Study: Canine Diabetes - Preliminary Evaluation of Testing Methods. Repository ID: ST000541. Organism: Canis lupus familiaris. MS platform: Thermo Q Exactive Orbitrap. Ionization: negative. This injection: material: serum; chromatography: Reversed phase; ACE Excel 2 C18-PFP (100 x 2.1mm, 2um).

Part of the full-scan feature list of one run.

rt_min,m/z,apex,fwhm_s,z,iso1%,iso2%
1.82,224.9796,4.2e4,3,-,-,-
1.83,165.0054,1.2e5,4,-,-,-
1.83,292.8711,5.0e4,5,-,-,-
1.83,144.0302,4.1e4,5,-,-,-
1.84,71.0132,1.1e5,5,-,-,-
1.84,292.0786,1.1e5,5,-,-,-
1.84,300.0506,3.8e4,3,-,-,-
1.86,257.8191,9.8e4,12,-,-,-
1.86,159.0299,7.6e4,9,-,-,-
1.86,277.9835,3.3e4,20,-,-,-
1.87,288.1200,5.5e4,3,-,-,-
1.88,114.0560,2.0e5,5,1,9,-
1.88,198.0771,2.0e5,5,-,-,-
1.90,130.0509,4.4e5,7,1,6,-
1.90,197.0397,3.4e5,6,-,-,-
1.90,302.9970,1.5e5,6,1,14,-
1.90,111.0087,1.2e5,6,-,-,-
1.90,310.9689,7.7e4,5,-,-,-
1.90,198.0383,3.5e4,5,-,-,-
1.90,259.0071,3.4e4,5,-,-,-
1.91,288.9872,6.1e4,4,-,-,-
1.91,145.0617,3.4e4,4,-,-,-
1.91,166.0509,3.4e4,3,-,-,-
1.92,190.9284,2.1e5,56,-,-,-
1.94,151.0070,1.7e5,4,-,-,-
1.96,88.8992,8.9e4,10,-,-,-
1.96,158.9787,5.2e4,27,-,-,-
1.96,304.9142,3.7e4,10,-,-,-
1.97,255.8221,9.0e4,20,-,-,-
1.97,116.0352,9.0e4,5,-,-,-
1.97,173.0454,7.4e4,6,-,-,-
1.97,139.0512,6.7e4,4,-,-,-
1.97,259.8159,3.6e4,6,-,-,-
1.99,221.0542,1.2e5,4,-,-,-
1.99,283.0248,3.8e4,4,-,-,-
1.99,265.0441,3.7e4,4,-,-,-
1.99,278.9395,3.7e4,4,-,-,-
2.00,181.0367,4.8e5,4,1,6,19
2.00,203.0186,1.8e5,5,-,-,-
2.00,137.0468,1.5e5,4,-,-,-
2.00,147.0299,1.4e5,5,-,-,-
2.00,98.0245,1.4e5,9,-,-,-
2.00,171.0079,1.1e5,4,-,-,-
2.00,271.0317,1.0e5,4,-,-,-
2.00,136.0283,9.3e4,4,-,-,-
2.00,271.0064,6.2e4,4,-,-,-
2.00,186.9926,6.0e4,5,-,-,-
2.00,160.9179,4.8e4,246,-,-,-
2.00,173.0047,3.7e4,2,-,-,-
2.01,125.0217,5.5e4,4,-,-,-
2.01,266.9447,4.1e4,21,-,-,-
2.03,89.0098,2.1e5,16,-,-,-
2.03,73.0289,3.8e4,4,-,-,-
2.03,153.0418,3.5e4,5,-,-,-
2.04,115.0036,1.4e5,5,-,-,-
2.04,153.0321,5.2e4,13,-,-,-
2.04,88.9015,4.2e4,8,-,-,-
2.04,85.0290,3.5e4,10,-,-,-
2.05,197.8079,5.9e4,8,-,-,-
2.05,180.8997,4.2e4,25,-,-,-
2.05,312.8952,3.6e4,23,-,-,-
2.07,146.9612,2.2e5,61,-,-,-
2.07,129.0195,1.5e5,6,-,-,-
2.07,176.9617,5.7e4,42,-,-,-
2.07,284.9175,5.3e4,27,-,-,-
2.07,141.0027,3.4e4,11,-,-,-
2.08,136.9323,3.6e4,27,-,-,-
2.11,202.9642,9.8e4,4,-,-,-
2.11,160.9987,9.6e4,5,-,-,-
2.11,88.8994,8.9e4,7,-,-,-
2.11,298.0795,7.8e4,6,-,-,-
2.12,232.9978,3.6e5,5,1,8,-
2.12,147.0299,2.2e5,5,1,4,-
2.12,215.0174,2.1e5,5,-,-,-
2.12,276.9877,1.1e5,4,-,-,-
2.12,229.0692,1.1e5,4,-,-,-
2.12,239.0149,6.5e4,4,-,-,-
2.12,300.9852,5.4e4,5,-,-,-
2.12,268.9527,4.9e4,26,-,-,-
2.12,193.0096,4.6e4,5,-,-,-
2.12,163.0248,4.4e4,5,-,-,-
2.12,291.0399,4.2e4,3,-,-,-
2.12,222.9691,3.6e4,5,-,-,-
2.12,162.9954,3.6e4,3,-,-,-
2.13,183.9999,3.8e5,4,1,7,-
2.13,140.0103,6.3e4,6,-,-,-
2.15,205.0352,2.2e5,5,1,8,-
2.15,374.0835,4.4e4,4,-,-,-
2.16,292.0705,2.2e5,5,1,13,27
2.16,392.0944,1.4e5,4,-,-,-
2.16,241.0119,1.1e5,5,-,-,-
2.16,285.0727,7.1e4,4,-,-,-
2.16,354.0598,6.9e4,4,-,-,-
2.16,330.0943,6.8e4,4,-,-,-
2.16,375.0679,6.7e4,4,-,-,-
2.16,370.0866,5.6e4,4,-,-,-
2.16,180.0158,5.3e4,4,-,-,-
2.16,284.0887,3.5e4,3,-,-,-
2.17,164.9272,1.7e5,28,-,-,-
2.17,240.9278,1.0e5,27,-,-,-
2.17,243.0088,3.4e4,5,-,-,-
2.19,218.9458,3.9e5,29,1,7,-
2.19,362.0840,5.2e4,4,-,-,-
2.19,306.0941,5.2e4,5,-,-,-
2.19,248.9602,4.6e4,25,-,-,-
2.19,202.9698,4.5e4,6,-,-,-
2.20,272.0888,3.2e5,5,1,14,-
2.20,188.0564,2.9e5,5,1,9,-
2.20,174.0771,1.9e5,8,1,10,-
2.20,262.0600,1.3e5,4,-,-,-
2.20,216.0988,1.1e5,4,-,-,-
2.20,226.0832,1.0e5,4,-,-,-
2.20,264.0572,4.0e4,3,-,-,-
2.20,231.9553,3.8e4,9,-,-,-
2.21,133.0506,3.8e5,4,1,6,-
2.21,222.0441,2.4e5,4,1,11,-
2.21,260.0450,1.8e5,5,1,10,-
2.21,276.0173,1.7e5,5,1,15,-
2.21,145.0368,1.5e5,4,-,-,-
2.21,88.0400,1.4e5,5,-,-,-
2.21,210.9723,7.1e4,19,-,-,-
2.21,181.0133,6.5e4,2,-,-,-
2.21,170.8709,5.6e4,6,-,-,-
2.21,147.0663,5.5e4,5,-,-,-
2.21,82.9538,5.3e4,12,-,-,-
2.21,166.9243,5.2e4,29,-,-,-
2.21,208.9170,5.0e4,42,-,-,-
2.21,97.0039,4.9e4,7,-,-,-
2.21,274.0018,4.5e4,5,-,-,-
2.21,265.9887,4.4e4,4,-,-,-
2.21,255.9600,4.0e4,5,-,-,-
2.21,172.8678,3.9e4,4,-,-,-
2.21,328.0328,3.6e4,4,-,-,-
2.21,128.0718,3.6e4,5,-,-,-
2.21,377.1508,3.5e4,3,-,-,-
2.22,198.0384,1.7e5,5,-,-,-
2.22,312.0393,8.4e4,5,-,-,-
2.22,193.0175,7.4e4,6,-,-,-
2.22,198.0747,7.0e4,5,-,-,-
2.22,242.0283,6.1e4,5,-,-,-
2.22,260.0090,5.4e4,4,-,-,-
2.22,284.0256,5.1e4,5,-,-,-
2.22,164.9567,4.9e4,25,-,-,-
2.22,188.0096,4.1e4,5,-,-,-
2.22,118.9922,3.3e4,12,-,-,-
2.22,206.9726,3.3e4,6,-,-,-
2.24,129.0559,8.1e4,7,-,-,-
2.24,152.0465,5.0e4,5,-,-,-
2.24,159.0298,3.4e4,6,-,-,-
2.24,145.0505,3.3e4,6,-,-,-
2.25,160.8420,4.1e5,29,-,-,-
2.25,162.8391,4.1e5,29,-,-,-
2.25,206.0491,7.9e4,5,-,-,-
2.25,172.9702,5.6e4,270,-,-,-
2.25,184.9704,3.3e4,4,-,-,-
2.26,219.0775,6.5e4,5,-,-,-
2.26,170.8332,3.5e4,12,-,-,-
2.26,144.9451,3.3e4,9,-,-,-
2.28,228.9964,3.0e5,5,-,-,-
2.28,185.0066,2.0e5,4,-,-,-
2.28,206.9886,5.7e4,3,-,-,-
2.28,290.9668,4.2e4,3,-,-,-
2.28,236.9680,4.2e4,5,-,-,-
2.29,73.0289,2.9e5,6,-,-,-
2.29,99.0086,1.2e5,6,-,-,-
2.29,139.0012,9.7e4,4,-,-,-
2.29,174.9777,7.6e4,4,-,-,-
2.29,257.0277,6.7e4,3,-,-,-
2.29,305.0190,4.9e4,4,-,-,-
2.29,334.9565,4.3e4,4,-,-,-
2.29,244.9611,4.3e4,4,-,-,-
2.30,243.0484,2.3e5,4,-,-,-
2.32,143.0323,2.5e5,5,-,-,-
2.32,320.9774,1.8e5,5,1,9,-
2.32,335.0296,1.1e5,4,-,-,-
2.32,246.9547,1.1e5,5,-,-,-
2.32,231.0453,9.4e4,4,-,-,-
2.32,216.9933,5.8e4,5,-,-,-
2.32,344.8797,5.8e4,127,-,-,-
2.32,138.9649,5.3e4,132,-,-,-
2.32,326.9962,4.2e4,5,-,-,-
2.32,207.0872,3.6e4,4,-,-,-
2.32,222.9994,3.5e4,5,-,-,-
2.32,129.0365,3.4e4,4,-,-,-
2.33,291.0398,4.2e5,4,1,9,-
2.33,160.9986,4.1e5,5,-,-,-
2.33,276.9876,3.2e5,5,-,-,-
2.33,332.0736,1.7e5,5,1,6,-
2.33,162.9954,1.4e5,5,-,-,-
2.33,242.0782,1.3e5,5,-,-,-
2.33,202.9642,1.3e5,6,-,-,-
2.33,164.8360,1.2e5,29,-,-,-
2.33,288.0837,1.2e5,5,-,-,-
2.33,346.1253,1.2e5,3,-,-,-
2.33,297.0566,1.2e5,4,-,-,-
2.33,214.0770,1.1e5,4,-,-,-
2.33,222.9906,9.9e4,12,-,-,-
2.33,239.0148,9.7e4,6,-,-,-
2.33,193.0096,9.5e4,5,-,-,-
2.33,349.0812,8.6e4,4,-,-,-
